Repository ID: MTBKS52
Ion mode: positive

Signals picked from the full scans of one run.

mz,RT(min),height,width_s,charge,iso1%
591.523,17.59,3.3e1,3,-,-
546.458,17.59,2.6e1,3,-,-
773.743,17.59,1.5e1,6,-,-
186.147,17.60,3.1e1,8,-,-
625.614,17.60,2.6e1,7,-,-
536.472,17.61,3.7e1,6,-,-
609.568,17.61,3.4e1,6,-,-
102.134,17.61,3.3e1,9,-,-
1221.662,17.61,2.9e1,6,-,-
601.506,17.61,1.7e1,4,-,-
105.960,17.61,4.4e1,5,-,-
413.248,17.61,3.8e1,6,-,-
129.990,17.62,4.9e1,9,-,-
338.327,17.62,4.7e1,6,-,-
548.489,17.62,3.5e1,6,-,-
586.494,17.62,2.2e1,8,-,-
1222.647,17.63,2.3e1,7,-,-
631.552,17.63,2.2e1,4,-,-
870.719,17.64,3.6e1,3,-,-
666.776,17.64,3.4e1,6,-,-
229.137,17.64,2.7e1,7,-,-
598.785,17.64,2.4e1,3,-,-
442.285,17.64,1.7e1,4,-,-
1021.566,17.65,5.3e1,13,-,-
600.502,17.65,2.5e1,4,-,-
635.837,17.65,2.5e1,4,-,-
689.616,17.65,2.0e1,4,-,-
420.865,17.65,1.3e1,4,-,-
469.902,17.66,7.2e1,6,-,-
822.459,17.66,5.2e1,4,-,-
581.545,17.66,3.0e1,8,-,-
542.530,17.66,1.4e1,7,-,-
960.499,17.66,1.3e1,9,-,-
605.861,17.67,6.2e1,10,-,-
1013.745,17.67,4.0e1,10,-,-
540.517,17.67,3.8e1,4,-,-
1142.640,17.67,3.5e1,11,-,-
810.801,17.67,1.7e1,4,-,-
217.098,17.67,1.6e1,5,-,-
821.475,17.67,6.4e1,8,-,-
